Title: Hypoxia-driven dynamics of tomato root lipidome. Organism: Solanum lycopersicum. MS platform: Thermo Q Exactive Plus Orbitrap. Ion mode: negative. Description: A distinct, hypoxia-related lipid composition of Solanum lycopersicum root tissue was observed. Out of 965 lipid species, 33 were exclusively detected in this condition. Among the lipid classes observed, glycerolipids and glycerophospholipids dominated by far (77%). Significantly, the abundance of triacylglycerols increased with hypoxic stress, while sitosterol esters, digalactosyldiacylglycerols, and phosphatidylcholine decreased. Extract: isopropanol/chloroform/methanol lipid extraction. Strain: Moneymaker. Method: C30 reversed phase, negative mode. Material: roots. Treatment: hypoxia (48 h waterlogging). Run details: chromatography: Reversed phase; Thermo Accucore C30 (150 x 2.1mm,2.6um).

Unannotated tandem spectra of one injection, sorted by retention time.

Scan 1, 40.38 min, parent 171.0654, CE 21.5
strong (>30%): 71.081 127.075 171.066
medium (5-30%): 71.076 71.085 71.088 147.807

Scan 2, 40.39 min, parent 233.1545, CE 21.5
strong (>30%): 233.154
weak (<5%): 83.049 188.941

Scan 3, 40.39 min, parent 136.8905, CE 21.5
strong (>30%): 136.891
medium (5-30%): 93.033
weak (<5%): 80.996

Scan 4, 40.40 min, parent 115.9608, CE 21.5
strong (>30%): 99.924
medium (5-30%): 115.960

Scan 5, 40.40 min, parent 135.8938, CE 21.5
strong (>30%): 70.521 135.894
medium (5-30%): 93.033 99.924
weak (<5%): 72.770 85.696 102.165

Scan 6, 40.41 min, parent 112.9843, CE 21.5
strong (>30%): 68.994
medium (5-30%): 112.984
weak (<5%): 69.213

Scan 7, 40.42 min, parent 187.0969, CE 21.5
strong (>30%): 125.096 187.097
medium (5-30%): 70.058 99.924 142.897 143.898 158.892 159.893
weak (<5%): 53.004 59.012 70.062 98.938 113.925 115.919 116.927 125.059 126.100 143.069

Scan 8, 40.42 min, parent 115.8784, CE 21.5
strong (>30%): 99.924
medium (5-30%): 70.961 115.878

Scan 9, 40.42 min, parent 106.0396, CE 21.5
strong (>30%): 70.450 89.924 106.040
medium (5-30%): 53.627 65.109 66.834

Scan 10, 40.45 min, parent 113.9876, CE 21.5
strong (>30%): 68.994 69.998 70.059 97.930
medium (5-30%): 70.055 113.987
weak (<5%): 51.959

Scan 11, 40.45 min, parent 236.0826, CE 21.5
strong (>30%): 91.930 103.919 176.024 178.040
medium (5-30%): 87.078 87.924 107.925 134.894 136.075 137.114 145.930 174.009 199.850 200.851 214.255 236.085

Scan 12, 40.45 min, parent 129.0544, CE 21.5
strong (>30%): 84.984 85.028 99.925
medium (5-30%): 129.054

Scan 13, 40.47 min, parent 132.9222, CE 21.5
strong (>30%): 115.919
medium (5-30%): 100.932 132.922
weak (<5%): 116.920

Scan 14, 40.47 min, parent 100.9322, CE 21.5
strong (>30%): 100.932
medium (5-30%): 99.924 100.925
weak (<5%): 100.965

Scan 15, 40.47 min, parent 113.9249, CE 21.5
strong (>30%): 113.925
medium (5-30%): 68.994 69.998 97.930

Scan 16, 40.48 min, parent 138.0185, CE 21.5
strong (>30%): 138.018
medium (5-30%): 108.020

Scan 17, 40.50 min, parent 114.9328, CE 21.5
strong (>30%): 99.924 114.933
medium (5-30%): 97.930
weak (<5%): 68.994

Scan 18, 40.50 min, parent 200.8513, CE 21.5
strong (>30%): 99.924
medium (5-30%): 156.894

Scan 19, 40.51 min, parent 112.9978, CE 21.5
strong (>30%): 68.994

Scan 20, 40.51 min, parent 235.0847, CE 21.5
strong (>30%): 103.918 134.893 145.016 199.851
medium (5-30%): 146.959

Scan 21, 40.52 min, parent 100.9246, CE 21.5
strong (>30%): 100.932
medium (5-30%): 99.924 100.925
weak (<5%): 100.902 100.965

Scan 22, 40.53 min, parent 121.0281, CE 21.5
strong (>30%): 70.409 121.028
medium (5-30%): 100.924
weak (<5%): 55.777

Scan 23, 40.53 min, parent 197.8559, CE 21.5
strong (>30%): 197.856
weak (<5%): 50.040 120.004 153.091

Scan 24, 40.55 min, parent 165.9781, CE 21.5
strong (>30%): 165.978
weak (<5%): 85.081

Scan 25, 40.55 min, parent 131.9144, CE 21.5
strong (>30%): 115.919
medium (5-30%): 99.924 100.932

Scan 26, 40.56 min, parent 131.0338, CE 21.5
strong (>30%): 113.925
medium (5-30%): 87.044 99.924 131.034
weak (<5%): 60.057 85.064 98.938 113.023

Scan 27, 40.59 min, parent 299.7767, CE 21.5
strong (>30%): 299.777
medium (5-30%): 199.850
weak (<5%): 56.931 108.875

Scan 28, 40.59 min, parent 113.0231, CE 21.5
strong (>30%): 68.994

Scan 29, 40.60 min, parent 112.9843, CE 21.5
strong (>30%): 68.994
medium (5-30%): 112.984

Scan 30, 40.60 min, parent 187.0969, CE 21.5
strong (>30%): 125.096 187.097
weak (<5%): 99.925 126.099 142.897 143.898 158.892 159.893

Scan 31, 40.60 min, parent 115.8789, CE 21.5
strong (>30%): 99.924
medium (5-30%): 70.441
weak (<5%): 115.879

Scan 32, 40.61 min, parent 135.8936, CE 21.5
strong (>30%): 135.894
medium (5-30%): 99.924
weak (<5%): 77.075 93.033 119.040

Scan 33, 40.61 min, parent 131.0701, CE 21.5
strong (>30%): 113.925
medium (5-30%): 85.064 87.044 98.938 99.924 131.070
weak (<5%): 69.033 113.023

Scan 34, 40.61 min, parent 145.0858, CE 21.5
strong (>30%): 100.932 115.919
medium (5-30%): 99.924 101.932 116.919
weak (<5%): 116.927

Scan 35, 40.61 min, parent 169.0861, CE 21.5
strong (>30%): 71.027 125.096 169.086
medium (5-30%): 55.973 97.064 125.060 134.894

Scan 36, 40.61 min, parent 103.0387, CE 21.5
strong (>30%): 57.033 100.924 103.039
medium (5-30%): 99.924

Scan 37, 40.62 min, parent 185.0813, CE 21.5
strong (>30%): 71.080 140.899 141.091 156.894 185.081
medium (5-30%): 53.014 71.084 99.924 116.927 123.080 125.096

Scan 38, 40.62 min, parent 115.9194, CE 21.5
strong (>30%): 115.919
medium (5-30%): 99.924
weak (<5%): 70.321

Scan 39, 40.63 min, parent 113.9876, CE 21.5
strong (>30%): 68.994 69.998 97.930
medium (5-30%): 113.988
weak (<5%): 64.045

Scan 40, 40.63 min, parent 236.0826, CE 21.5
strong (>30%): 91.930 103.919 176.024 178.040 200.851
medium (5-30%): 56.956 123.946 145.930 174.009 190.929 199.851 211.009 211.031 236.083

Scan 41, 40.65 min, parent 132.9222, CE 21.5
strong (>30%): 115.919
medium (5-30%): 100.932 132.922
weak (<5%): 116.920

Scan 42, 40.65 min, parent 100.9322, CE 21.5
strong (>30%): 100.932
weak (<5%): 83.929

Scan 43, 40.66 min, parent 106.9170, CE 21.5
strong (>30%): 89.924 106.917
medium (5-30%): 51.985 90.922

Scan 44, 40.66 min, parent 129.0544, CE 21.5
strong (>30%): 84.937 84.984 85.028 99.924
medium (5-30%): 63.058 74.109 101.023 114.045 129.055

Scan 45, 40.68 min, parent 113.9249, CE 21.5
strong (>30%): 113.925
medium (5-30%): 68.994 69.998 97.930
weak (<5%): 53.016 59.065 85.122

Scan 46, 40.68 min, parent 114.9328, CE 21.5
strong (>30%): 99.924 114.933
medium (5-30%): 97.930
weak (<5%): 68.994 71.051

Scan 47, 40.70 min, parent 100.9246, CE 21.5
strong (>30%): 100.925
medium (5-30%): 70.973

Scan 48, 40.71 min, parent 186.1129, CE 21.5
strong (>30%): 125.096 186.113
medium (5-30%): 71.062 71.066 99.924 142.897 158.892
weak (<5%): 108.103

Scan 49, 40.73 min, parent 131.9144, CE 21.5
strong (>30%): 115.919
medium (5-30%): 99.924 100.932

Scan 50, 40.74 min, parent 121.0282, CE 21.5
strong (>30%): 121.028
medium (5-30%): 94.028 100.925

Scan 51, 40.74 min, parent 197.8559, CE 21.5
strong (>30%): 197.856
weak (<5%): 99.924 187.078 193.873

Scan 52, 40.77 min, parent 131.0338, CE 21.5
strong (>30%): 99.924 113.925
medium (5-30%): 71.104 87.044 131.034
weak (<5%): 55.969 85.064 98.938

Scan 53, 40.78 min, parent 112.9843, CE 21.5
strong (>30%): 68.994
medium (5-30%): 112.984

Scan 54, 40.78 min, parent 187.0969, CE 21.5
strong (>30%): 125.096 187.097
medium (5-30%): 70.057 70.061 142.897 143.898 158.892 159.893
weak (<5%): 57.064 99.924 113.925 115.919 116.927 126.100 169.086 178.904

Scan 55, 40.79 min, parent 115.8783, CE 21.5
strong (>30%): 99.924
medium (5-30%): 115.877

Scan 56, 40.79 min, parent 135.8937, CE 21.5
strong (>30%): 135.894
medium (5-30%): 93.033 99.925
weak (<5%): 52.976

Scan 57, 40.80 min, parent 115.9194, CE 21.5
strong (>30%): 115.919
medium (5-30%): 99.924
weak (<5%): 70.321

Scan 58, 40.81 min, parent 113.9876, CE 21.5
strong (>30%): 68.994 69.998 97.930
medium (5-30%): 113.988
weak (<5%): 58.066 105.106

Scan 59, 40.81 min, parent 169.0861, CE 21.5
strong (>30%): 125.096 169.086
medium (5-30%): 71.049 83.109 88.032 125.060 134.894

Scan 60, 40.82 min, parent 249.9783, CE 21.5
strong (>30%): 70.066 70.070
medium (5-30%): 55.942 103.919 204.981 249.978
